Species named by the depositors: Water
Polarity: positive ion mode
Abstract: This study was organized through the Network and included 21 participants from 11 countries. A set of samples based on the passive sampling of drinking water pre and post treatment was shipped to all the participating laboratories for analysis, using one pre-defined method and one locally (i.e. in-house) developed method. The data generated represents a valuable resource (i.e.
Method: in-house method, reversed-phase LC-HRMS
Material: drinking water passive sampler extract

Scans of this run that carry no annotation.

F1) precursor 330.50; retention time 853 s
    75.0245,999
    286.2184,326
    76.0248,313
    117.0718,288
    287.2216,248
    242.2282,197
    288.2169,148
    77.0230,143
    328.2641,79
    288.2241,72
    243.2325,53
    243.2281,41
    118.0720,38
    118.0751,36
    243.2237,28
    88.0580,19
    119.0688,19
    74.0418,14
    71.0838,11

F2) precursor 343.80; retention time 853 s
    75.0245,999
    286.2184,620
    287.2216,430
    117.0718,223
    242.2304,104
    288.2193,46
    230.2104,42
    76.0248,42
    288.2145,38
    288.2241,37
    76.0272,36
    328.2666,33
    328.2615,33
    328.2743,23
    243.2347,20
    77.0217,19
    118.0751,18
    88.0567,16
    71.0850,14
    288.2360,11
    74.0418,11
    328.2513,11

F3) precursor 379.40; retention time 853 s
    368.2554,999
    286.2208,457
    75.0257,437
    369.2603,328
    117.0703,234
    287.2240,204
    328.2615,139
    328.2718,138
    370.2666,103
    286.2375,100
    329.2641,62
    338.3428,62
    288.2241,56
    352.2785,56
    76.0260,45
    89.0602,45
    242.2304,45
    369.2901,42
    71.0838,40
    149.0196,40
    230.2104,40
    321.3168,34

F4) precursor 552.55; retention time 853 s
    286.2184,999
    346.2762,458
    328.2641,440
    117.0733,438
    75.0257,280
    287.2240,252
    368.2554,243
    438.1769,160
    347.2743,156
    440.1693,145
    329.2641,134
    399.1418,118
    399.1615,118
    248.0229,106
    347.2927,101
    89.0602,95
    133.0830,95
    358.1483,88
    248.0318,84
    286.2447,81
    262.0369,77
    288.2193,77

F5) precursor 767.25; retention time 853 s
    328.2666,999
    329.2718,233
    346.2762,151
    368.2581,101
    117.0718,90
    286.2232,87
    330.2682,51
    75.0257,28
    347.2769,24
    369.2603,21
    287.2240,18
    338.0549,17
    352.2865,15
    340.0444,13
    118.0736,11

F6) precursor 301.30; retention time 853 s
    286.2205,999
    75.0257,767
    287.2236,363
    242.2280,192
    288.2213,69
    88.0567,52
    243.2345,51
    74.0418,39
    76.0272,36
    71.0873,35
    118.0291,27
    77.0229,22
    85.1011,18
    287.1997,17
    289.2232,14
    87.0418,12
    89.0575,12
    244.2298,12
    286.1966,11
    69.0706,10
    77.0044,10
    285.3239,10

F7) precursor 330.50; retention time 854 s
    75.0245,999
    286.2181,360
    117.0717,286
    76.0260,264
    242.2280,193
    287.2213,138
    77.0229,101
    328.2637,85
    118.0735,38
    288.2189,37
    243.2279,30
    88.0580,18
    119.0688,16
    243.2433,13
    243.2213,13

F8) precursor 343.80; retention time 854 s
    75.0257,999
    286.2181,833
    287.2213,667
    117.0717,262
    242.2302,161
    76.0260,56
    288.2213,48
    230.2102,46
    230.2145,41
    328.2663,34
    243.2301,33
    77.0217,27
    328.2586,26
    230.2188,24
    288.2094,24
    88.0567,21
    118.0735,20
    243.2411,19
    77.0254,16
    71.0838,15
    118.0766,14
    288.2357,13

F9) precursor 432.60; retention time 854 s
    149.0435,999
    360.2383,642
    89.0588,372
    133.0846,296
    361.2376,207
    133.0114,194
    286.2181,194
    150.0440,180
    239.1447,180
    75.0257,152
    328.2586,152
    360.2089,140
    129.0140,139
    407.3268,139
    429.3195,139
    149.0332,130
    71.0838,124
    177.1154,124
    117.0732,111
    185.0777,111
    283.1742,111
    368.2496,111

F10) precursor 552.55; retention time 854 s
    286.2205,999
    346.2757,497
    117.0732,436
    328.2663,366
    75.0281,288
    287.2188,268
    368.2604,220
    75.0245,218
    89.0588,124
    329.2688,119
    399.1469,117
    347.2844,109
    133.0862,105
    368.2793,98
    438.1823,90
    248.0204,83
    262.0435,83
    288.2213,77
    304.2328,77
    135.0837,72

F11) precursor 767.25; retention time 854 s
    328.2637,999
    329.2688,297
    117.0732,181
    346.2784,168
    368.2604,156
    286.2181,107
    330.2678,65
    75.0269,56
    347.2817,37
    352.2860,28
    369.2653,25
    287.2188,25
    352.2728,21
    118.0766,19
    338.0493,16
    340.0440,14
    518.2546,11
    327.2321,11
    348.2761,10

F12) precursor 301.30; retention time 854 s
    286.2207,999
    75.0257,609
    287.2238,272
    242.2281,214
    242.2325,192
    242.2369,148
    288.2239,87
    288.2191,84
    288.2287,58
    243.2280,51
    243.2346,50
    288.2072,45
    76.0248,35
    88.0567,35
    287.2430,34
    76.0285,32
    71.0838,29
    71.0874,26
    74.0418,23
    287.2023,23
    243.2434,22
    88.0620,20

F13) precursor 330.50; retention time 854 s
    75.0245,999
    286.2183,422
    76.0260,363
    117.0718,303
    242.2303,233
    287.2214,182
    77.0230,153
    328.2639,94
    243.2324,66
    118.0736,50
    288.2191,46
    88.0580,23
    119.0704,20
    74.0418,13
    71.0862,11

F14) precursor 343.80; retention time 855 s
    75.0257,999
    286.2183,465
    287.2191,155
    117.0718,142
    242.2303,80
    288.2215,33
    230.2125,32
    288.2167,29
    76.0260,25
    328.2690,24
    288.2096,20
    328.2588,18
    243.2302,17
    243.2368,14
    77.0230,14
    118.0720,13

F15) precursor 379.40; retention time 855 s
    368.2579,999
    286.2207,433
    369.2628,363
    75.0257,315
    287.2191,135
    370.2610,131
    328.2665,130
    117.0718,123
    286.2040,122
    370.2745,82
    242.2303,68
    338.3479,68
    149.0247,63
    89.0602,54
    352.2889,49
    71.0862,44
    369.2954,43
    118.0720,39
    329.2716,39
    338.3297,39
    87.0444,34
    133.0846,34

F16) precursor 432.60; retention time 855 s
    149.0454,999
    360.2439,591
    89.0575,212
    361.2432,203
    133.0130,199
    286.2231,188
    133.0846,161
    328.2614,158
    150.0493,148
    328.2767,139
    361.2217,134
    129.0157,128
    177.1118,128
    185.0836,128
    75.0245,118
    239.1492,99
    407.3328,99
    133.0667,90
    71.0838,88
    139.0020,88
    151.0427,88
    185.0740,88

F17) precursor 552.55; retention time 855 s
    286.2207,999
    117.0748,443
    346.2760,440
    328.2639,384
    75.0257,311
    287.2214,254
    368.2579,206
    438.1738,138
    133.0863,125
    347.2846,112
    329.2690,104
    89.0589,90
    399.1500,90
    286.2422,82
    248.0250,78
    440.1660,78
    329.2588,77
    118.0720,73
    262.0368,68
    304.2281,67

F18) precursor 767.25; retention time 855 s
    328.2665,999
    329.2716,271
    346.2760,112
    117.0733,96
    368.2579,95
    286.2207,70
    286.2231,70
    330.2680,53
    330.2731,48
    330.2603,37
    369.2601,29
    369.2656,29
    75.0257,23
    347.2820,22
    347.2715,15
    368.2823,15
    287.2191,14
    352.2810,13
    352.2863,12
    287.2286,12
    287.2238,12
    369.2764,11

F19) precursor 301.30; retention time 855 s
    286.2183,999
    287.2167,874
    75.0245,793
    242.2325,162
    288.2191,90
    76.0260,45
    88.0567,39
    243.2302,33
    71.0874,32
    74.0406,26
    118.0291,26
    77.0242,23
    286.2971,20
    289.2138,16
    242.1996,15
    85.1012,14
    285.3194,14
    244.2388,13
    244.2190,11
    69.0706,10
    77.0044,10

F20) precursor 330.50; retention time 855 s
    75.0245,999
    286.2183,404
    76.0260,311
    117.0718,274
    287.2191,264
    242.2282,212
    77.0230,150
    243.2302,106
    243.2346,87
    328.2639,86
    243.2258,81
    118.0736,47
    288.2191,39
    243.2214,34
    88.0567,23
    119.0689,18
    74.0418,15
    71.0850,14

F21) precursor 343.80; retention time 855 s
    75.0258,999
    286.2183,579
    117.0718,203
    287.2238,180
    242.2282,121
    76.0260,50
    288.2216,43
    288.2144,38
    230.2104,36
    243.2302,29
    328.2588,28
    328.2665,25
    230.2189,23
    77.0218,23
    288.2287,22
    118.0736,18
    288.2335,15
    88.0581,13
    118.0782,11
    71.0850,11

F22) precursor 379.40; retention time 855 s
    368.2579,999
    75.0270,608
    286.2207,546
    369.2628,320
    117.0733,257
    287.2286,168
    328.2716,154
    370.2528,92
    352.2889,73
    288.2239,69
    242.2303,68
    89.0589,62
    76.0260,57
    338.3349,57
    256.2130,52
    368.2336,50
    118.0736,47
    329.2665,47
    288.2048,42
    77.0218,42
    71.0874,37
    133.0863,37

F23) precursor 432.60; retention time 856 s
    149.0437,999
    360.2439,573
    360.2359,571
    360.2252,300
    133.0115,255
    133.0147,243
    286.2207,209
    328.2665,206
    89.0616,186
    89.0589,175
    133.0830,160
    75.0245,154
    361.2459,150
    361.2352,138
    150.0389,137
    150.0476,137
    361.2298,127
    133.0879,126
    150.0424,126
    151.0410,126
    239.1492,126
    75.0294,115

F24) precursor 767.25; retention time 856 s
    328.2639,999
    329.2690,217
    346.2760,105
    368.2607,85
    368.2552,81
    117.0718,74
    286.2183,57
    330.2629,41
    330.2731,30
    369.2574,22
    347.2846,21
    286.2326,20
    347.2767,20
    369.2683,17
    369.2520,16
    75.0245,16
    352.2889,16
    352.2810,15
    330.2859,13
    75.0270,12
    287.2143,10

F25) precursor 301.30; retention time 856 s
    286.2208,999
    75.0260,730
    287.2216,372
    242.2283,193
    288.2145,79
    76.0275,72
    288.2264,68
    288.2193,68
    243.2326,55
    243.2282,43
    76.0311,41
    88.0583,38
    74.0432,34
    77.0220,34
    88.0556,30
    288.2097,29
    74.0396,26
    289.2211,25
    286.2447,24
    118.0309,24
    77.0244,20
    71.0840,20

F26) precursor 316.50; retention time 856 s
    75.0247,999
    272.2100,195
    75.0321,187
    117.0720,159
    256.2131,124
    87.0433,107
    76.0250,88
    314.2513,88
    74.0445,74
    101.0631,71
    86.0932,53
    310.3180,53

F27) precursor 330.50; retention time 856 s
    75.0247,999
    286.2184,385
    117.0720,289
    76.0262,279
    242.2305,235
    287.2216,162
    77.0232,128
    288.2193,126
    328.2640,87
    118.0738,40
    243.2348,28
    288.2336,25
    88.0583,22
    119.0706,22
    119.0675,14
    74.0420,14
    71.0864,12

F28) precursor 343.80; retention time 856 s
    75.0247,999
    286.2184,652
    287.2192,374
    287.2240,354
    117.0720,217
    242.2305,120
    76.0262,51
    288.2193,44
    288.2241,43
    230.2105,38
    243.2304,35
    328.2666,33
    328.2615,28
    288.2289,25
    243.2260,24
    77.0232,22
    243.2414,19
    288.2073,18
    77.0207,16
    118.0769,15
    118.0738,15
    88.0569,15

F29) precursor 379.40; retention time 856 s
    368.2553,999
    286.2208,417
    75.0272,403
    369.2629,304
    117.0751,174
    328.2717,147
    287.2192,140
    370.2475,92
    328.2513,84
    89.0591,81
    338.3506,66
    370.2746,62
    352.2784,61
    133.0832,56
    329.2640,56
    195.1199,51
    149.0232,46
    363.3213,46
    87.0433,41
    118.0738,41
    242.2371,41
    288.2193,41

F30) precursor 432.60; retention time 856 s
    149.0439,999
    360.2360,536
    361.2406,224
    89.0578,203
    328.2640,200
    133.0133,200
    75.0260,194
    286.2161,165
    133.0865,154
    150.0426,143
    328.2743,133
    361.2325,122
    150.0512,110
    239.1537,110
    177.1120,99
    185.0800,99
    362.2359,99
    368.2553,99
    89.0644,89
    87.0433,88
    151.0394,88
    407.3357,88

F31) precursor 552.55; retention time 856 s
    286.2208,999
    117.0735,442
    346.2813,420
    328.2666,385
    75.0260,276
    287.2192,218
    368.2553,173
    347.2821,139
    286.2399,136
    329.2768,121
    438.1737,107
    133.0865,105
    399.1416,101
    248.0274,95
    89.0578,84
    440.1572,68
    135.0840,68
    262.0393,68
    357.1398,68
    288.2169,63
    304.2307,63

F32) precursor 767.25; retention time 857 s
    328.2666,999
    329.2717,207
    368.2607,126
    368.2553,103
    346.2787,99
    117.0720,83
    286.2184,67
    330.2655,37
    369.2602,20
    369.2656,18
    347.2847,18
    75.0260,16
    352.2784,16
    347.2742,15
    352.2863,15
    369.2737,15
    287.2240,13
    328.2870,12
    75.0284,12
    328.2461,10
    352.2943,10

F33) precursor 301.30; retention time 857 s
    286.2207,999
    75.0260,764
    287.2214,288
    242.2326,203
    288.2191,78
    287.2382,65
    76.0263,51
    243.2281,49
    88.0570,39
    77.0208,29
    74.0421,28
    118.0294,25
    71.0864,22
    85.1027,21
    286.2493,16
    77.0072,15
    89.0551,13
    289.2162,13
    69.0709,11

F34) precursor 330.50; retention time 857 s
    75.0248,999
    286.2183,429
    117.0720,357
    76.0263,352
    242.2304,247
    287.2214,175
    77.0233,145
    243.2325,115
    243.2281,98
    328.2638,94
    118.0738,46
    288.2215,43
    288.2167,40
    88.0583,24
    243.2193,22
    119.0706,18
    119.0675,15
    74.0409,14
    71.0853,14
    74.0433,12

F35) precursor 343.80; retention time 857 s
    75.0260,999
    286.2183,613
    287.2214,185
    117.0736,177
    242.2282,98
    76.0275,42
    230.2126,39
    328.2664,34
    288.2143,33
    288.2215,32
    243.2303,22
    77.0245,18
    118.0738,14
    77.0208,14
    71.0853,11

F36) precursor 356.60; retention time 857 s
    75.0260,999
    286.2207,619
    286.2112,493
    286.2159,493
    352.2941,331
    352.2888,303
    352.2755,288
    117.0705,274
    117.0751,272
    286.2040,187
    352.2994,165
    352.2676,149
    286.2398,139
    352.2623,119
    236.2180,118
    128.0900,103
    328.2792,103
    346.2732,103
    353.2770,103
    76.0226,91
    117.0797,91
    328.2638,89

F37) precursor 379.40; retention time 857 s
    368.2605,999
    286.2183,421
    75.0248,302
    369.2599,260
    287.2190,171
    117.0736,145
    328.2638,114
    370.2662,85
    89.0618,71
    338.3426,56
    329.2715,51
    352.2861,51
    71.0853,47
    133.0816,47
    242.2304,47
    288.2287,47
    288.2191,42
    149.0232,37
    230.2147,37
    256.2085,37

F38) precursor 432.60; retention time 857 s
    149.0439,999
    360.2384,578
    360.2437,529
    360.2223,256
    75.0248,250
    286.2159,221
    89.0605,215
    286.2207,190
    328.2638,190
    133.0133,189
    150.0477,189
    360.2598,170
    361.2404,164
    361.2457,156
    286.2064,148
    328.2740,148
    328.2562,137
    133.0833,136
    368.2551,136
    133.0865,116
    133.0881,116
    150.0426,116

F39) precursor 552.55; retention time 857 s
    286.2183,999
    117.0736,468
    346.2785,418
    328.2587,386
    328.2715,383
    75.0260,300
    287.2214,244
    368.2551,210
    438.1793,130
    133.0849,130
    117.0659,127
    399.1554,114
    347.2713,108
    329.2715,97
    288.2191,85
    440.1805,75
    436.1768,75
    89.0565,72
    438.1587,70
    177.1119,69
    248.0229,69
    369.2572,69

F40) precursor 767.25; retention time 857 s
    328.2664,999
    329.2690,212
    346.2758,100
    286.2183,95
    368.2605,87
    117.0736,86
    368.2551,82
    330.2679,35
    330.2730,30
    75.0248,26
    75.0272,22
    369.2627,20
    287.2238,19
    347.2845,18
    287.2190,17
    347.2740,16
    369.2545,15
    369.2681,14
    352.2808,14
    287.2310,13
    338.0494,12
    352.2888,12

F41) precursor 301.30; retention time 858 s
    286.2183,999
    75.0259,716
    287.2190,448
    242.2282,171
    288.2191,82
    288.2095,61
    76.0249,41
    243.2325,40
    88.0569,34
    71.0851,31
    77.0231,29
    74.0407,26
    85.1013,15
    289.2233,15
    117.0689,13
    118.0323,13
    77.0070,11
    285.3241,11

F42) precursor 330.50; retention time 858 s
    75.0247,999
    286.2183,418
    117.0719,344
    76.0261,329
    242.2282,245
    287.2190,170
    77.0231,144
    328.2639,90
    243.2325,74
    118.0737,45
    288.2167,45
    88.0569,27
    119.0690,19
    71.0851,14
    74.0419,12

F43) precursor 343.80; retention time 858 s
    75.0259,999
    286.2183,515
    117.0719,215
    287.2190,184
    242.2304,115
    76.0274,50
    288.2167,42
    230.2083,36
    230.2125,34
    328.2664,34
    288.2263,34
    77.0206,17
    118.0737,17
    243.2302,16
    243.2346,15
    77.0256,13
    88.0582,13
    118.0783,12
    71.0863,12
    71.0839,10

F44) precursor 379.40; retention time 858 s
    368.2578,999
    286.2207,379
    75.0259,343
    369.2573,312
    287.2238,148
    328.2639,142
    117.0704,134
    370.2581,116
    338.3478,67
    288.2191,62
    329.2690,62
    89.0617,53
    133.0848,48
    352.2782,43
    71.0839,38
    76.0249,38
    242.2348,38
    149.0196,33
    195.1257,33
    286.1300,30

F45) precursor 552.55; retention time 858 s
    286.2183,999
    346.2733,406
    328.2639,336
    117.0719,332
    287.2166,206
    75.0247,204
    368.2605,179
    438.1588,124
    440.1688,112
    438.1794,109
    329.2715,108
    347.2819,103
    133.0880,96
    89.0577,88
    399.1470,87
    248.0206,71
    262.0391,71
    357.1450,71
    230.2125,61
    346.2995,60
    135.0823,56

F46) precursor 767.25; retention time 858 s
    328.2639,999
    329.2690,265
    346.2733,119
    117.0734,116
    368.2578,106
    286.2183,85
    330.2679,46
    75.0259,34
    330.2602,34
    347.2766,21
    287.2238,18
    369.2546,18
    369.2600,18
    368.2795,17
    328.2843,17
    352.2835,16
    347.2898,16
    347.2714,15
    352.2782,15
    352.2888,14
    338.0469,13
    346.2995,13

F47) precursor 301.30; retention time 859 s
    286.2188,999
    75.0260,717
    287.2196,298
    242.2264,210
    288.2197,75
    243.2329,54
    88.0556,40
    76.0250,37
    286.2403,36
    77.0220,28
    74.0433,28
    71.0864,23
    118.0294,23
    285.3223,18
    287.2459,17
    85.1027,12
    244.2305,11

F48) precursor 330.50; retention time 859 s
    75.0247,999
    286.2188,369
    76.0262,367
    117.0721,341
    242.2308,207
    287.2196,159
    77.0232,143
    243.2329,103
    328.2671,86
    243.2417,60
    288.2173,43
    118.0754,42
    88.0570,24
    119.0707,20
    243.2461,18
    74.0420,12
    71.0852,12

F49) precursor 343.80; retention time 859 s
    75.0260,999
    286.2188,680
    117.0736,230
    287.2244,203
    242.2286,118
    288.2149,59
    76.0262,50
    230.2108,38
    328.2697,32
    243.2351,21
    118.0754,15
    77.0207,15
    88.0570,14
    71.0852,12

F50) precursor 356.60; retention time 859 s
    286.2236,999
    286.2165,912
    75.0260,839
    75.0284,621
    117.0721,342
    352.2869,324
    352.2763,282
    352.2816,251
    352.2922,207
    117.0675,196
    352.2975,192
    353.2937,130
    353.2831,116
    352.2657,102
    242.2352,102
    328.2645,102
    128.0900,87
    242.2242,87
    328.2697,87
    346.2740,87
    352.3081,73
    352.3107,73

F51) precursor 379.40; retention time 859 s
    368.2559,999
    75.0247,320
    286.2188,285
    369.2662,270
    117.0736,110
    370.2562,88
    328.2722,84
    287.2292,67
    287.2148,55
    352.2816,51
    338.3433,43
    329.2671,39
    369.2879,38
    76.0275,35
    149.0199,35
    117.0645,33
    89.0578,31
    85.1014,27
    133.0850,27
    242.2330,27
    366.3690,27
    95.0866,24

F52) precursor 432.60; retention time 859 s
    149.0440,999
    360.2339,696
    133.0118,374
    89.0605,252
    361.2358,225
    286.2045,200
    328.2697,187
    286.2236,187
    75.0260,173
    133.0833,173
    150.0444,160
    151.0448,111
    87.0407,99
    95.0852,99
    177.1122,99
    368.2532,99
    117.0721,87
    362.2365,87
    402.2763,87
    429.3148,87
    239.1453,74

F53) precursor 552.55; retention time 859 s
    286.2188,999
    328.2671,504
    117.0721,397
    346.2766,377
    75.0260,239
    368.2613,206
    287.2220,199
    329.2697,138
    347.2852,133
    399.1451,121
    248.0255,120
    133.0866,105
    438.1715,101
    288.2197,82
    89.0605,78
    440.1550,71
    358.1487,71
    262.0419,65
    230.2108,60
    304.2262,60
    286.2475,59
    177.1122,55

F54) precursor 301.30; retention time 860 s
    286.2187,999
    287.2242,848
    75.0256,828
    242.2284,235
    288.2171,93
    76.0246,50
    88.0579,46
    71.0848,37
    243.2371,37
    74.0429,29
    77.0216,26
    118.0321,26
    288.2003,24
    286.3094,22
    287.2696,20
    289.2285,16
    244.2302,13
    289.2094,13
    77.0055,11
    285.3245,11
    87.0443,10

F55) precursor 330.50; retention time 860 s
    75.0244,999
    286.2187,372
    76.0246,344
    117.0717,313
    242.2306,234
    287.2218,154
    77.0216,139
    288.2219,130
    328.2644,88
    118.0735,44
    243.2327,26
    88.0566,19
    119.0688,18
    74.0417,12

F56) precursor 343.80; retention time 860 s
    75.0256,999
    286.2187,800
    287.2218,301
    117.0717,259
    242.2306,147
    288.2219,73
    288.2171,70
    230.2106,55
    76.0259,52
    328.2670,46
    243.2349,41
    243.2283,36
    77.0229,26
    77.0204,19
    118.0735,19
    76.0308,18
    71.0848,17
    88.0579,17
    118.0337,11
    285.3221,11

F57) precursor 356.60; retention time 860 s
    75.0244,999
    286.2187,818
    352.2868,414
    117.0717,307
    353.3015,110
    328.2619,95
    284.2058,79
    242.2240,78
    256.2065,78
    314.2516,78
    353.2803,78
    71.0848,63
    83.0859,63
    87.0456,63
    89.0574,63
    128.0833,63
    173.0896,63
    182.1898,63
    208.1674,63
    236.2138,63
    351.2815,63
    69.0658,47

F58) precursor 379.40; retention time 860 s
    368.2585,999
    75.0244,483
    286.2234,442
    369.2607,328
    117.0732,198
    287.2290,178
    328.2644,134
    370.2562,115
    352.2842,74
    87.0417,63
    338.3432,63
    89.0601,57
    288.2291,57
    76.0283,51
    369.2933,46
    118.0735,46
    149.0213,46
    76.0222,40
    329.2644,40

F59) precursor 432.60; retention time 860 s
    149.0454,999
    360.2365,575
    361.2357,265
    133.0114,243
    286.2282,203
    89.0588,172
    328.2619,148
    75.0256,136
    133.0879,126
    150.0458,126
    87.0430,105
    174.9503,105
    368.2585,105
    117.0702,94
    177.1118,94
    149.0213,76
    89.0508,75
    151.0444,74
    239.1560,74
    364.2042,74
    71.0825,63
    126.9270,63

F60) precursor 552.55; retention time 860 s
    286.2234,999
    346.2765,492
    328.2670,459
    117.0732,390
    75.0256,232
    287.2170,198
    368.2558,178
    368.2694,160
    329.2670,156
    347.2773,141
    399.1563,123
    438.1746,122
    89.0601,105
    133.0879,104
    133.0814,98
    248.0231,81
    440.1580,81
    262.0349,69
    399.1704,64
    288.2219,63
    357.1537,63
    328.2874,62
